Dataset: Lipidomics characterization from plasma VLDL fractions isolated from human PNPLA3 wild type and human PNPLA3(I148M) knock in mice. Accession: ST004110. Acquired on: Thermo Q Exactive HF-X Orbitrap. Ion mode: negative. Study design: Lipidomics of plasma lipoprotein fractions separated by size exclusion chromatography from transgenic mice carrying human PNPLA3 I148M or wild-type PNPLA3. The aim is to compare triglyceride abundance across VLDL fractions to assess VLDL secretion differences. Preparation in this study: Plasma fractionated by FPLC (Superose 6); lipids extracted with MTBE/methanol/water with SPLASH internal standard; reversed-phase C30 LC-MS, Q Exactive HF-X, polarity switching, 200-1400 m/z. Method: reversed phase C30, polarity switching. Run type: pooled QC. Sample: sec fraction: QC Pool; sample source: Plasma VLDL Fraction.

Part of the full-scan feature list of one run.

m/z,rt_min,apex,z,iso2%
857.1167,8.59,2.0e5,-,-
225.0248,8.59,1.8e5,-,-
884.0545,8.59,1.8e5,1,-
971.1038,8.59,1.7e5,-,-
961.0750,8.59,1.5e5,-,-
896.0844,8.59,9.2e4,-,-
387.0980,8.59,1.1e5,-,-
297.0478,8.59,1.1e5,-,-
875.1647,8.59,1.0e5,-,-
915.1937,8.59,2.2e5,-,-
917.1900,8.59,1.5e5,-,-
793.1694,8.60,1.8e5,-,-
795.1678,8.60,1.5e5,1,37
249.9638,8.60,1.1e5,-,-
312.9189,8.60,1.1e5,-,-
847.1627,8.61,1.4e5,-,-
903.1170,8.61,2.4e5,-,-
892.0871,8.61,1.9e5,1,-
970.1034,8.61,1.5e5,-,-
905.1153,8.61,1.2e5,-,-
882.0578,8.61,1.1e5,-,-
858.1169,8.61,1.6e5,1,-
960.0754,8.61,1.4e5,-,-
972.1018,8.61,1.3e5,-,-
895.0848,8.61,1.1e5,-,-
249.9638,8.62,1.0e5,-,-
248.7761,8.64,1.2e5,-,-
248.9407,8.64,3.1e5,-,-
225.0892,8.64,1.1e5,-,-
249.9639,8.65,1.2e5,-,-
248.7299,8.67,2.0e5,-,-
249.2138,8.67,1.6e5,-,-
222.8782,8.68,1.4e5,-,-
248.7749,8.71,1.2e5,-,-
762.5357,8.72,1.2e5,-,-
249.1728,8.74,1.3e5,-,-
248.7722,8.75,9.3e4,-,-
248.8266,8.75,9.3e4,-,-
249.0060,8.76,3.0e5,-,-
213.9188,8.78,2.9e5,-,-
249.0093,8.79,1.8e5,-,-
256.9066,8.84,1.0e5,-,-
248.9324,8.84,9.7e4,-,-
249.0095,8.84,1.5e5,-,-
371.8863,8.87,1.2e5,-,-
213.9187,8.87,3.4e5,-,-
257.9088,8.87,3.2e5,-,-
325.8961,8.87,1.2e5,-,-
249.0142,8.89,9.4e4,-,-
364.8935,8.89,2.8e5,-,-
249.1163,8.89,1.0e5,-,-
249.2138,8.91,1.9e5,-,-
248.8265,8.92,9.2e4,-,-
346.8719,8.92,1.0e5,-,-
225.0835,8.98,9.6e4,-,-
248.7304,8.99,1.9e5,-,-
248.7761,9.00,9.5e4,-,-
216.8534,9.04,1.0e5,-,-
249.0060,9.08,3.0e5,-,-
249.1736,9.12,9.3e4,-,-
248.7756,9.12,9.9e4,-,-
248.9367,9.15,1.1e5,-,-
249.0097,9.17,1.6e5,-,-
249.2138,9.17,2.3e5,-,-
248.9325,9.18,1.1e5,-,-
248.8266,9.24,9.2e4,-,-
275.8962,9.24,9.2e4,-,-
213.9186,9.26,3.3e5,-,-
228.8534,9.26,9.1e4,-,-
248.9448,9.27,3.4e5,-,-
249.0060,9.27,3.2e5,-,-
216.9807,9.29,1.3e5,-,-
248.9370,9.31,1.4e5,-,-
248.8303,9.31,1.1e5,-,-
248.7300,9.33,2.4e5,-,-
225.0844,9.33,9.6e4,-,-
249.4393,9.34,9.8e4,-,-
248.9368,9.35,1.3e5,-,-
213.9186,9.38,2.7e5,-,-
249.0059,9.39,2.9e5,-,-
249.1729,9.39,9.9e4,-,-
248.8265,9.41,9.6e4,-,-
248.9349,9.42,1.6e5,2,-
249.1175,9.42,1.0e5,-,-
230.9101,9.45,1.1e5,-,-
242.9219,9.47,1.5e5,-,-
249.1736,9.48,1.4e5,-,-
248.8303,9.49,1.1e5,-,-
248.9364,9.50,1.3e5,-,-
248.7766,9.50,1.1e5,-,-
249.0095,9.50,1.8e5,-,-
249.0021,9.51,3.0e5,-,-
226.9110,9.52,3.7e5,-,-
249.4400,9.52,1.1e5,-,-
343.0872,9.52,1.1e5,-,-
250.1613,9.52,1.1e5,-,-
355.1586,9.53,2.2e5,-,-
249.2143,9.54,1.7e5,-,-
247.7937,9.54,9.7e4,-,-
213.9189,9.57,2.1e5,-,-
248.9369,9.61,1.3e5,-,-
306.1062,9.64,9.9e4,-,-
249.1726,9.68,1.7e5,-,-
248.9406,9.68,3.4e5,2,-
248.7769,9.68,1.5e5,-,-
243.9061,9.68,1.1e5,-,-
248.8267,9.68,9.7e4,-,-
698.8194,9.69,9.1e4,-,-
230.9039,9.70,2.0e5,-,-
262.9896,9.70,9.1e4,-,-
248.9368,9.71,1.5e5,-,-
225.0859,9.71,9.5e4,-,-
248.9448,9.72,3.7e5,-,-
249.0060,9.78,3.4e5,-,-
249.9637,9.80,1.3e5,-,-
240.0587,9.82,3.6e5,-,-
248.7297,9.82,2.7e5,-,-
249.2135,9.82,2.2e5,-,-
249.9637,9.82,1.3e5,-,-
794.9518,9.82,1.0e5,-,-
992.1996,9.83,1.5e5,-,-
472.9362,9.83,9.9e4,-,-
921.1813,9.83,9.2e4,-,-
978.1331,9.83,9.2e4,1,-
868.1895,9.83,1.8e5,-,-
248.8306,9.83,1.2e5,-,-
245.9891,9.83,9.1e4,-,-
966.1051,9.83,9.0e4,-,-
297.0478,9.84,1.9e5,-,-
931.1362,9.84,1.8e5,-,-
989.2133,9.84,1.7e5,1,-
212.9789,9.84,1.4e5,-,-
584.9118,9.84,1.2e5,-,-
285.0657,9.84,1.0e5,-,-
225.0831,9.84,9.4e4,-,-
241.0563,9.84,2.7e5,-,-
869.1866,9.84,2.2e5,1,-
225.0248,9.84,2.1e5,-,-
976.1347,9.84,1.2e5,-,-
249.0143,9.84,1.2e5,-,-
993.1958,9.84,1.1e5,1,-
224.0270,9.85,2.8e5,-,-
991.2023,9.85,2.2e5,-,-
867.1890,9.85,2.2e5,-,-
950.1974,9.85,1.0e5,-,-
934.1358,9.85,9.1e4,-,-
248.9367,9.85,1.7e5,-,-
282.9429,9.85,9.0e4,-,-
933.1359,9.87,1.4e5,-,-
977.1354,9.87,1.3e5,-,-
932.1368,9.88,1.8e5,-,-
249.1726,9.88,1.2e5,-,-
249.1197,9.89,1.0e5,-,-
249.9639,9.90,1.4e5,-,-
249.0511,9.90,2.7e5,-,-
248.9537,9.92,3.9e5,-,-
249.0097,9.92,1.6e5,-,-
248.7768,9.97,1.5e5,-,-
249.1729,9.97,1.4e5,-,-
636.8868,9.99,9.2e4,-,-
249.0093,10.01,1.3e5,-,-
248.8298,10.06,1.1e5,-,-
248.9362,10.07,1.4e5,-,-
249.0100,10.07,1.5e5,-,-
225.0789,10.07,9.5e4,-,-
248.9447,10.08,2.9e5,-,-
247.7938,10.08,9.9e4,-,-
249.0144,10.08,1.0e5,-,-
362.8762,10.08,9.3e4,-,-
257.9088,10.10,3.2e5,-,-
213.9187,10.10,3.1e5,-,-
346.8721,10.10,1.9e5,-,-
325.8963,10.10,9.9e4,-,-
249.0020,10.11,3.4e5,-,-
248.8264,10.11,9.8e4,-,-
249.1164,10.12,9.8e4,-,-
246.0928,10.12,1.2e5,-,-
248.9369,10.18,1.4e5,-,-
325.1843,10.18,9.7e4,-,-
249.0146,10.19,1.1e5,-,-
248.7303,10.20,2.0e5,-,-
249.0407,10.20,3.8e5,-,-
249.1724,10.20,1.4e5,-,-
816.5652,10.20,9.2e4,-,-
249.0518,10.21,1.2e5,-,-
248.7713,10.22,1.0e5,-,-
213.9186,10.24,2.8e5,-,-
702.5884,10.24,1.7e5,-,-
249.0100,10.25,1.4e5,-,-
815.5627,10.26,1.5e5,-,-
257.9087,10.27,4.0e5,-,-
236.9298,10.27,1.4e5,-,-
213.9187,10.28,3.4e5,-,-
249.1725,10.32,1.2e5,-,-
701.5856,10.32,3.0e5,-,-
248.7772,10.33,1.1e5,-,-
248.7305,10.34,2.5e5,-,-
248.9406,10.34,3.8e5,-,-
249.0058,10.35,3.2e5,-,-
698.8195,10.36,9.6e4,-,-
